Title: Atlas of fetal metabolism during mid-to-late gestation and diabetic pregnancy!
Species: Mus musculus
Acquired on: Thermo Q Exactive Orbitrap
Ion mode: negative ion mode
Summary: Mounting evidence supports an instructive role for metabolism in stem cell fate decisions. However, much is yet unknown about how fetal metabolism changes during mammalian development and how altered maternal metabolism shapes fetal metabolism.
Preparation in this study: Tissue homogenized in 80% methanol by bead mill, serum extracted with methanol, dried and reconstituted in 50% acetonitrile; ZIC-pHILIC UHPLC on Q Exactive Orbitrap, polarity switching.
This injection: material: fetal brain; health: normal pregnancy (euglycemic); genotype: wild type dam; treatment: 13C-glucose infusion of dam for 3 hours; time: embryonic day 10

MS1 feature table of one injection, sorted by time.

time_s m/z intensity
324 199.055 2.7e4
324 261.011 2.5e4
324 206.065 2.4e4
324 182.979 2.4e4
324 121.049 2.3e4
324 373.100 1.6e4
324 632.148 1.6e4
327 99.007 2.0e5
327 412.107 1.0e5
327 213.000 6.8e4
327 393.115 5.4e4
327 110.034 4.0e4
327 217.014 3.4e4
327 261.148 2.7e4
327 362.076 2.6e4
327 393.082 2.4e4
327 453.164 2.4e4
327 127.038 2.4e4
327 433.191 2.3e4
327 275.001 2.0e4
327 245.087 2.0e4
327 199.019 1.8e4
327 236.172 1.7e4
327 252.993 1.7e4
327 94.991 1.5e4
327 145.085 1.5e4
330 443.105 2.1e5
330 171.065 2.0e5
330 372.969 1.8e5
330 146.080 1.4e5
330 129.023 6.1e4
330 116.065 5.8e4
330 129.002 5.7e4
330 264.059 4.7e4
330 375.021 4.7e4
330 371.972 4.3e4
330 279.097 3.9e4
330 185.041 3.5e4
330 106.942 3.2e4
330 353.039 3.1e4
330 216.097 2.2e4
330 185.055 2.2e4
330 236.058 2.1e4
330 150.021 2.0e4
330 392.165 2.0e4
330 78.957 2.0e4
330 401.055 2.0e4
330 103.918 2.0e4
330 129.027 1.9e4
330 371.064 1.6e4
330 127.050 1.4e4
330 163.067 1.3e4
333 187.096 1.5e5
333 435.087 1.5e5
333 182.934 6.9e4
333 345.021 5.9e4
333 184.966 4.6e4
333 191.001 4.4e4
333 190.949 4.3e4
333 116.958 3.9e4
333 117.066 3.6e4
333 385.097 2.5e4
333 129.008 2.5e4
333 182.948 2.4e4
333 393.089 2.3e4
333 223.027 2.2e4
333 166.060 2.0e4
333 374.147 1.7e4
333 166.064 1.7e4
333 251.002 1.6e4
336 116.084 1.0e5
336 433.120 9.6e4
336 116.103 9.4e4
336 191.089 9.3e4
336 129.001 6.1e4
336 397.063 5.9e4
336 174.976 5.7e4
336 129.057 5.3e4
336 217.070 4.5e4
336 148.061 3.8e4
336 238.092 2.8e4
336 144.065 2.8e4
336 343.051 2.1e4
336 290.087 2.1e4
336 157.060 1.6e4
336 241.049 1.5e4
336 304.051 1.2e4
339 425.103 2.4e5
339 151.024 1.5e5
339 150.040 1.2e5
339 128.070 9.0e4
339 364.082 6.4e4
339 122.966 5.3e4
339 153.029 4.9e4
339 265.043 4.3e4
339 129.011 3.7e4
339 302.134 3.3e4
339 454.147 2.9e4
339 364.983 2.6e4
339 398.098 2.3e4
339 290.028 2.1e4
339 272.017 2.1e4
339 327.043 1.8e4
339 386.180 1.5e4
339 250.985 1.4e4
339 296.258 1.3e4
342 143.044 2.0e5
342 171.076 7.2e4
342 480.137 3.8e4
342 239.565 3.6e4
342 129.013 3.5e4
342 125.034 2.3e4
342 255.058 2.2e4
342 188.938 2.1e4
342 166.956 1.9e4
346 387.079 7.1e4
346 391.569 4.6e4
346 102.062 2.8e4
346 208.069 2.7e4
346 402.160 2.5e4
346 455.095 2.3e4
346 182.928 2.2e4
346 306.056 1.9e4
346 374.084 1.8e4
349 105.018 2.0e5
349 254.014 1.6e5
349 296.072 1.1e5
349 784.146 9.8e4
349 190.991 6.3e4
349 215.055 4.3e4
349 269.053 3.7e4
349 360.103 2.1e4
349 207.049 2.0e4
349 184.953 1.8e4
349 183.101 1.7e4
349 134.971 1.6e4
349 276.930 1.5e4
352 149.044 2.1e5
352 189.002 2.0e5
352 179.033 1.8e5
352 293.996 1.8e5
352 172.956 1.7e5
352 165.075 1.4e5
352 218.029 1.2e5
352 114.050 9.9e4
352 114.042 9.7e4
352 184.060 8.7e4
352 145.060 7.2e4
352 127.997 5.7e4
352 189.075 5.3e4
352 205.081 4.1e4
352 154.047 3.5e4
352 192.086 3.3e4
352 105.054 2.9e4
352 339.092 2.9e4
352 246.108 2.8e4
352 342.040 2.7e4
352 390.979 2.6e4
352 254.069 2.5e4
352 154.946 2.4e4
352 258.920 2.3e4
352 336.897 2.2e4
352 242.113 2.1e4
352 342.132 2.1e4
352 292.046 2.0e4
352 313.002 2.0e4
352 196.027 2.0e4
352 361.124 1.9e4
352 352.062 1.7e4
352 229.070 1.7e4
352 173.956 1.7e4
352 122.023 1.6e4
355 187.107 2.9e5
355 88.039 2.2e5
355 212.022 1.5e5
355 414.150 1.4e5
355 140.070 8.4e4
355 114.086 8.4e4
355 413.134 7.8e4
355 242.040 7.4e4
355 254.032 6.8e4
355 116.927 6.6e4
355 114.021 6.2e4
355 114.058 5.8e4
355 420.142 5.3e4
355 140.984 4.3e4
355 201.086 4.0e4
355 139.005 3.9e4
355 114.062 3.9e4
355 215.091 3.9e4
355 128.008 3.5e4
355 317.110 3.5e4
355 192.049 3.1e4
355 220.081 3.1e4
355 481.150 2.8e4
355 305.061 2.7e4
355 305.010 2.7e4
355 172.045 2.7e4
355 243.086 2.3e4
355 184.951 2.1e4
355 133.032 1.4e4
359 131.044 2.8e5
359 354.030 2.7e5
359 170.995 2.4e5
359 300.038 1.6e5
359 372.092 1.6e5
359 334.990 1.5e5
359 361.139 1.4e5
359 399.094 1.3e5
359 594.207 1.1e5
359 405.102 9.9e4
359 312.118 8.5e4
359 354.081 8.2e4
359 316.979 7.7e4
359 586.175 7.5e4
359 222.042 7.1e4
359 166.016 7.0e4
359 473.119 6.0e4
359 401.154 5.7e4
359 180.058 5.6e4
359 225.054 5.0e4
359 115.051 4.5e4
359 351.072 4.2e4
359 283.077 3.7e4
359 602.239 3.5e4
359 332.133 3.1e4
359 137.985 2.8e4
359 406.900 2.8e4
359 429.149 2.8e4
359 217.118 2.6e4
359 182.979 2.2e4
359 310.128 2.2e4
359 346.160 1.9e4
359 119.048 1.7e4
361 277.085 2.6e5
361 252.107 1.6e5
361 239.002 1.5e5
361 114.068 1.0e5
361 211.038 9.9e4
361 114.059 9.1e4
361 252.064 8.2e4
361 282.083 7.3e4
361 182.995 6.3e4
361 140.000 6.0e4
361 163.038 5.8e4
361 223.071 5.3e4
361 114.046 4.9e4
361 241.093 4.9e4
361 167.011 4.6e4
361 162.039 4.4e4
361 232.063 4.2e4
361 218.021 4.2e4
361 135.038 4.0e4
361 238.006 4.0e4
361 302.016 3.5e4
361 181.062 3.2e4
361 311.114 3.0e4
361 362.133 2.6e4
361 113.059 2.5e4
364 295.082 2.5e5
364 327.055 2.5e5
364 369.097 1.8e5
364 522.242 1.8e5
364 135.011 1.3e5
364 544.225 1.0e5
364 229.047 9.0e4
364 135.069 6.7e4
364 294.086 5.9e4
364 180.039 5.5e4
364 135.017 5.0e4
364 336.058 4.9e4
364 175.023 3.2e4
364 244.117 2.5e4
364 202.082 2.4e4
364 258.181 2.3e4
364 215.102 2.2e4
368 132.028 2.0e5
368 363.152 1.2e5
368 159.076 9.0e4
368 157.012 8.2e4
368 320.078 7.2e4
368 339.190 6.8e4
368 552.256 6.3e4
368 205.070 4.5e4
368 152.533 4.5e4
368 180.093 3.4e4
368 114.018 3.3e4
368 135.037 3.1e4
368 160.023 3.0e4
368 304.079 2.8e4
368 130.013 2.6e4
368 326.071 2.5e4
368 141.065 2.4e4
371 263.092 2.4e5
371 502.274 1.6e5
371 159.039 1.2e5
371 417.149 1.0e5
371 175.071 6.6e4
371 160.060 5.9e4
371 249.125 5.1e4
371 524.256 4.7e4
371 356.064 4.2e4
371 268.102 4.1e4
371 280.119 3.4e4
371 162.021 3.4e4
371 166.033 3.3e4
371 70.028 2.8e4
371 713.361 2.5e4
371 213.076 2.4e4
371 334.079 2.4e4
374 245.113 2.7e5
374 135.012 1.4e5
374 141.015 1.3e5
374 135.033 1.3e5
374 327.158 1.2e5
374 401.121 9.9e4
374 356.118 6.8e4
374 118.049 6.1e4
374 663.379 6.1e4
374 135.035 5.2e4
374 203.091 3.9e4
374 132.065 3.6e4
374 193.034 3.5e4
374 155.992 3.5e4
374 199.107 3.5e4
374 243.026 2.5e4
374 101.011 2.3e4
374 209.065 2.0e4
374 290.067 1.8e4
374 180.546 1.6e4
374 127.050 1.5e4
377 73.028 3.0e5
377 410.176 2.9e5
377 158.117 2.0e5
377 133.012 1.7e5
377 160.096 1.6e5
377 383.201 1.6e5
377 203.102 1.5e5
377 99.043 1.4e5
377 135.045 1.3e5
377 544.305 1.3e5
377 83.012 1.0e5
377 185.005 9.8e4
377 225.036 9.3e4
377 178.107 9.3e4
377 204.086 7.5e4
377 365.118 7.3e4
377 206.102 6.4e4
377 334.196 5.8e4
377 96.976 5.3e4
377 135.048 4.6e4
377 381.222 4.5e4
377 365.191 4.4e4
377 542.326 4.4e4
377 224.055 3.9e4
377 201.123 3.6e4
377 86.023 2.7e4
377 224.998 2.3e4
377 97.025 2.0e4
380 383.112 2.9e5
380 181.027 2.8e5
380 236.076 2.7e5
380 135.007 6.0e4
380 345.102 5.1e4
380 309.045 4.7e4
380 195.073 4.1e4
380 218.065 3.2e4
380 222.061 2.7e4
380 144.101 2.3e4
380 131.081 2.1e4
383 173.080 1.4e5
383 191.054 5.5e4
383 90.970 4.6e4
383 390.095 3.6e4
383 190.013 3.6e4
383 322.112 2.7e4
386 303.057 3.0e5
386 197.020 2.0e5
386 142.915 1.2e5
386 140.917 1.1e5
386 256.058 1.1e5
386 278.055 1.0e5
386 323.077 1.0e5
386 209.068 9.5e4
386 400.107 7.3e4
386 315.091 7.0e4
386 357.178 6.1e4
386 296.133 5.1e4
386 380.099 4.3e4
386 182.897 4.2e4
386 406.146 3.8e4
386 355.050 3.6e4
386 299.072 2.8e4
386 353.087 2.7e4
389 272.942 3.0e5
389 271.066 1.5e5
389 207.028 8.6e4
389 393.154 8.3e4
389 482.125 7.9e4
389 359.046 7.8e4
